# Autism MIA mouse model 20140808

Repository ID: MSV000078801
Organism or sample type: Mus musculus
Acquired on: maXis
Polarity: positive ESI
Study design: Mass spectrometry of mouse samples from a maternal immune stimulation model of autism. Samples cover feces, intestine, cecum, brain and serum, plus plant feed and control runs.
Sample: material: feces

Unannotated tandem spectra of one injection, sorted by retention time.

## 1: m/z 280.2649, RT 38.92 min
abundant [>40%] at m/z 280.263.
less abundant [10-40%] at m/z 262.246	257.971	256.057	251.163	248.209	239.161	210.226	202.123	195.924	165.129	155.156	149.130	139.144	111.111	96.087	96.049	95.088.

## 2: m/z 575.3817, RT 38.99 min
abundant [>40%] at m/z 575.380	573.463	510.281.
less abundant [10-40%] at m/z 573.453	573.401	573.369	572.422	555.484	510.352	498.495	409.180	290.164	289.142	288.156	271.100	268.204	216.146	104.107.

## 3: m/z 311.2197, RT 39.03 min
abundant [>40%] at m/z 311.218	309.137.
less abundant [10-40%] at m/z 309.205	293.269	292.268	284.033	273.256	241.183	233.856	219.164	205.171	188.111	173.141	118.069	110.057	109.100	98.978	88.863.

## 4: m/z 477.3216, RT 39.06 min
abundant [>40%] at m/z 477.316	475.339.
less abundant [10-40%] at m/z 475.393	465.203	428.306	389.230	360.273	359.172	354.211	318.383	308.191	294.192	268.166	199.096	155.089	137.008	116.070	105.069.

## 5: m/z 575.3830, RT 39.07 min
abundant [>40%] at m/z 573.544	573.442	573.402	573.252	572.446	563.318	533.352	514.280	510.301	439.332	430.294	428.266	284.180	282.239	188.026	156.096	153.070	66.006.

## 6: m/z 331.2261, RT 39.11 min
abundant [>40%] at m/z 331.222.
less abundant [10-40%] at m/z 329.210.
low abundance [<10%] at m/z 329.181	320.654	280.961	265.145	253.035	248.193	243.979	241.275	240.265	237.798	200.797	199.149	167.826	163.107	160.094	152.022.

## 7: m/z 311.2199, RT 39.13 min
abundant [>40%] at m/z 311.218.
less abundant [10-40%] at m/z 309.241	309.205	309.131.
low abundance [<10%] at m/z 308.118	293.282	292.264	268.119	259.301	254.240	226.127	135.125	111.122	111.082	108.041	97.035	70.909	54.943.

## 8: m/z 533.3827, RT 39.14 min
abundant [>40%] at m/z 533.379	531.346.
less abundant [10-40%] at m/z 530.381	530.353	530.317	495.308	473.299	397.270	373.078	363.212	293.984	269.182	257.138	223.159	211.216	211.060	174.097	104.119.

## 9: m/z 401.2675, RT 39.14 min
abundant [>40%] at m/z 401.266.
less abundant [10-40%] at m/z 399.342	399.284	399.249	399.188	387.206	385.344	382.333	358.012	311.299	305.043	215.167	202.124	194.075	188.097	137.046	135.111	122.110.

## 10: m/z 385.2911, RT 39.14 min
abundant [>40%] at m/z 385.295	383.264.
less abundant [10-40%] at m/z 383.309	366.185	349.237	340.166	313.256	312.099	263.264	257.218	227.793	215.176	213.133	206.120	201.166	175.156	119.087	110.086.

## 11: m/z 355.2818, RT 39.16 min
abundant [>40%] at m/z 355.278.
less abundant [10-40%] at m/z 353.261	324.214	316.001	264.282	234.038.
low abundance [<10%] at m/z 334.011	333.034	322.266	314.293	299.092	265.268	252.267	249.071	236.246	173.132	167.054	123.119.

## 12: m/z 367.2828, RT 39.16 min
abundant [>40%] at m/z 365.254	365.205	365.148	351.317	324.325	310.699	293.200	276.255	261.010	245.080	211.213	171.105	153.068	147.119	134.838	121.058	119.081	106.050.
